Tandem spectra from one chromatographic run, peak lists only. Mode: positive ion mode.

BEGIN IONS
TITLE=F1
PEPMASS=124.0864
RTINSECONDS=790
124.086 100
83.057 3
END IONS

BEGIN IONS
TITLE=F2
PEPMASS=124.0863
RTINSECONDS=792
124.086 100
83.056 3
END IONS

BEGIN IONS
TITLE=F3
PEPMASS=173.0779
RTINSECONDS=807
173.076 100
130.060 12
148.976 7
END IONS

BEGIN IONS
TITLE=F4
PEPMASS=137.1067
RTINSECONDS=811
137.106 100
120.045 12
END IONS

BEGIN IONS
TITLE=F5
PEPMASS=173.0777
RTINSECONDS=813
173.078 100
130.059 15
162.985 6
86.092 6
126.121 6
131.080 6
133.929 5
END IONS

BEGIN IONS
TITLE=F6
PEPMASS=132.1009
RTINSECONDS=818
132.100 100
86.094 98
121.962 14
111.019 14
97.015 9
90.976 5
115.007 5
98.005 4
101.933 3
123.962 3
END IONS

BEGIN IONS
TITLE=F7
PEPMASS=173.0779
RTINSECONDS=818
173.077 100
115.080 8
133.927 5
130.058 4
END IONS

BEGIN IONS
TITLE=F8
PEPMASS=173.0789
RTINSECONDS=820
173.078 100
130.062 18
85.038 10
END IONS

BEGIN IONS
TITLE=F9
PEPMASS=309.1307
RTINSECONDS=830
309.131 100
175.032 18
267.065 14
167.084 14
80.947 13
225.107 12
260.886 12
172.034 12
177.086 11
242.846 10
138.905 10
249.157 9
226.953 9
90.974 8
END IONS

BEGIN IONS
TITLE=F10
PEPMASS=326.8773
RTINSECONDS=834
90.975 100
279.905 32
158.966 24
284.912 12
261.894 12
263.887 11
289.029 10
117.964 10
132.984 9
207.130 9
115.965 8
190.907 8
210.885 8
232.905 8
END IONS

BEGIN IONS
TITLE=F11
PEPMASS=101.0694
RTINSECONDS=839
101.069 100
98.007 5
84.039 4
99.088 3
END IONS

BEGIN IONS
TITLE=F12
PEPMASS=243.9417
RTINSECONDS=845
242.284 100
175.035 28
200.110 18
214.116 15
175.955 13
176.061 12
161.112 12
161.922 11
177.049 11
179.980 11
202.994 11
107.964 10
230.875 10
151.981 9
END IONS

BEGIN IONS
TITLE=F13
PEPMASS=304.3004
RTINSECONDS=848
304.304 100
212.237 22
101.073 18
90.977 10
238.901 10
245.103 10
104.010 10
170.028 9
300.956 9
155.970 8
236.105 7
177.014 5
END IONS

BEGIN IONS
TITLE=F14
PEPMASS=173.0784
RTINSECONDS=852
173.075 100
173.109 22
173.018 12
172.072 10
172.053 10
173.195 8
END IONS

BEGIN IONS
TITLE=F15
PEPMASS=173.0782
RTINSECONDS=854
173.078 100
130.057 7
106.950 6
END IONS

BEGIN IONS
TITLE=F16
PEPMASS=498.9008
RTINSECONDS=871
226.952 100
90.975 37
158.965 36
362.925 29
360.990 13
294.871 10
229.149 10
158.935 10
430.915 10
349.212 9
252.874 9
136.101 8
456.813 8
363.918 8
END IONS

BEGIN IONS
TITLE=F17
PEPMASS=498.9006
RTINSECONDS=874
226.952 100
158.964 43
90.975 40
362.923 29
294.939 14
430.925 14
496.320 12
496.363 11
320.860 9
497.294 9
163.005 8
295.952 7
161.017 6
227.950 6
END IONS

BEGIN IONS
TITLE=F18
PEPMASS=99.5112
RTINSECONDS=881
97.009 100
88.002 37
87.002 23
96.002 14
88.999 10
92.941 10
78.995 7
98.008 6
92.999 5
89.867 4
END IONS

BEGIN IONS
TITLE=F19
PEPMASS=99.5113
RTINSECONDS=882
97.009 100
88.002 52
96.008 35
98.008 26
87.002 14
78.999 4
91.005 4
90.946 4
93.002 4
88.998 4
74.937 3
92.946 2
END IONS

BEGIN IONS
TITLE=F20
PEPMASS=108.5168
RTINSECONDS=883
87.003 100
96.008 67
98.012 37
99.947 21
97.008 16
82.991 14
88.005 12
77.998 9
105.015 9
86.002 7
95.012 7
90.944 5
89.007 4
END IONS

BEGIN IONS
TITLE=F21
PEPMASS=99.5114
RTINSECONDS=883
97.009 100
87.001 60
88.002 39
96.009 36
83.997 20
98.006 20
97.028 14
88.021 10
91.005 10
79.989 9
89.948 9
93.000 8
77.997 7
88.999 7
END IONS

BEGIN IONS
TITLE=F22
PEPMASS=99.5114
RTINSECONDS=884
97.008 100
96.007 57
87.003 52
88.002 42
98.006 27
78.996 17
79.016 12
88.022 11
92.948 9
90.946 9
91.005 6
74.935 6
83.936 6
77.999 5
END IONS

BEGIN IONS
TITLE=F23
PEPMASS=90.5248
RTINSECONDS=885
87.003 100
88.023 42
88.003 34
78.997 22
82.013 8
79.024 5
88.989 4
END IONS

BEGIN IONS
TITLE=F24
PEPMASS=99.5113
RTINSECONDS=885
97.008 100
96.008 50
87.004 38
88.001 22
77.997 15
98.007 13
82.995 11
90.943 9
78.996 4
91.007 4
82.014 3
78.934 3
END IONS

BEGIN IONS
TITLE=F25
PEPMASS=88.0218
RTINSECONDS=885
85.005 100
END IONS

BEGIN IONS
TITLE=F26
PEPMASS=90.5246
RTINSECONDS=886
87.003 100
88.022 45
88.003 39
77.997 18
89.003 9
87.986 9
79.017 9
82.013 8
87.092 8
79.092 4
END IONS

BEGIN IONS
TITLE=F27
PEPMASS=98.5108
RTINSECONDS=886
96.009 100
87.003 59
97.008 39
88.002 24
79.017 19
89.003 13
94.996 12
84.999 11
77.997 11
82.992 10
92.935 8
90.946 5
END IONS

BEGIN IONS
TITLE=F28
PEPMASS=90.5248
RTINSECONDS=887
87.003 100
88.022 24
79.018 15
77.997 13
78.998 7
88.004 6
88.051 3
79.994 3
87.090 2
82.994 2
82.012 2
END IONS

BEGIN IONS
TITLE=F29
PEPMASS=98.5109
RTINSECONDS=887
96.008 100
87.003 49
96.106 22
88.001 21
END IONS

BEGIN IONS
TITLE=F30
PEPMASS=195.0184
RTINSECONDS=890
155.974 100
195.019 92
135.042 74
150.992 70
166.989 69
149.011 62
173.984 62
126.970 58
156.974 58
93.075 53
111.996 52
154.090 52
148.183 45
191.000 43
END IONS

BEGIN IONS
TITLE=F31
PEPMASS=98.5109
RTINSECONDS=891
96.009 100
87.002 99
97.008 22
88.003 14
86.004 12
95.011 12
90.947 12
95.068 11
95.029 8
88.998 7
82.998 7
77.999 6
86.912 5
END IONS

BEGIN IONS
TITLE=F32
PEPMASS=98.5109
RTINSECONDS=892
87.003 100
96.008 69
86.003 13
90.945 10
77.998 9
82.998 4
95.011 3
97.008 3
90.006 2
END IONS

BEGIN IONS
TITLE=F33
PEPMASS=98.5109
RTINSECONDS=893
96.008 100
87.003 94
77.997 27
95.013 10
90.946 6
86.005 6
87.099 5
76.998 4
88.005 3
86.975 3
90.931 3
END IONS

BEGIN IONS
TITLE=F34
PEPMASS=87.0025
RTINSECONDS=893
84.013 100
87.000 21
77.997 21
82.977 10
END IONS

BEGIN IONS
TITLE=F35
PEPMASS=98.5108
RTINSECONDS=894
87.002 100
96.008 65
86.006 11
90.948 9
95.008 8
88.006 6
77.996 5
77.001 5
97.009 4
82.996 3
90.007 3
91.904 3
END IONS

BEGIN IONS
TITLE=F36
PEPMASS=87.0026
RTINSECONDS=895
87.002 100
84.014 78
77.000 37
75.007 27
END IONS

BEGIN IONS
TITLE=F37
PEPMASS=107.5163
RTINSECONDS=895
93.020 100
86.006 51
95.009 32
84.013 12
105.032 10
75.010 8
77.000 7
82.976 7
102.023 7
87.006 7
98.014 6
97.953 4
96.950 4
END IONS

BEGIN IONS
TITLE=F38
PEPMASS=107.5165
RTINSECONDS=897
84.014 100
93.019 100
95.011 34
86.001 31
91.943 25
94.017 23
104.040 19
77.001 15
79.939 11
82.976 10
81.015 7
END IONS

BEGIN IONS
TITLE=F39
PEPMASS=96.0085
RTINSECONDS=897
87.004 100
96.009 39
90.947 19
86.005 15
77.998 8
85.006 4
92.880 3
84.014 2
END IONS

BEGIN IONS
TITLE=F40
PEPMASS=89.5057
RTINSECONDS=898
87.003 100
77.997 7
76.968 5
78.997 4
86.007 3
88.003 3
END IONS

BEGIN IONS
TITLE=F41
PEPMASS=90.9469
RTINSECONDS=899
87.003 100
77.998 17
90.947 13
88.006 7
81.938 7
87.054 4
82.996 3
END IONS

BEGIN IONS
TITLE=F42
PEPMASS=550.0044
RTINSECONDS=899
526.994 100
538.500 100
527.494 38
115.960 37
526.512 30
528.005 26
538.997 22
498.153 17
74.928 14
502.558 14
348.176 11
384.306 11
295.199 11
448.312 11
END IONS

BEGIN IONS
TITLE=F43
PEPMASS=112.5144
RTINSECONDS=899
90.947 100
97.009 66
87.002 50
88.003 43
100.942 40
99.012 33
106.013 32
96.006 23
99.946 22
98.007 18
108.957 12
102.954 9
89.002 8
109.944 7
END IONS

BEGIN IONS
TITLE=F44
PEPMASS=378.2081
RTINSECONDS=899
355.194 100
335.168 49
337.182 29
336.169 23
353.203 23
356.196 16
145.970 10
323.090 8
156.960 8
332.145 8
140.983 7
192.895 7
357.196 7
82.071 7
END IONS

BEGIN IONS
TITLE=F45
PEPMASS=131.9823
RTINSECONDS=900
86.096 100
90.947 34
100.942 22
113.962 18
115.965 13
87.100 9
88.002 8
108.953 7
106.992 7
89.963 7
90.901 6
101.014 6
112.030 5
121.041 5
END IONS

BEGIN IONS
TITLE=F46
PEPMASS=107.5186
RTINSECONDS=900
87.003 100
96.008 45
86.004 9
93.020 7
90.946 7
99.945 7
95.010 7
99.013 4
77.996 4
99.040 2
98.013 2
END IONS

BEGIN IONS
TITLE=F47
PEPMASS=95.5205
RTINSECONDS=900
87.003 100
86.006 36
93.019 36
84.014 17
90.946 16
77.998 11
91.014 10
88.950 6
END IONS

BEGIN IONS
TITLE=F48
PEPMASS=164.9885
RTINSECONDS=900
84.957 100
125.986 46
102.970 28
126.974 24
143.996 22
120.078 18
146.016 14
140.952 13
131.977 12
164.986 12
157.996 10
137.988 9
159.969 9
95.008 8
END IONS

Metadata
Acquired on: maXis
Run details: method: reverse phase C18, ESI positive, maXis Impact HD; run type: blank
Project: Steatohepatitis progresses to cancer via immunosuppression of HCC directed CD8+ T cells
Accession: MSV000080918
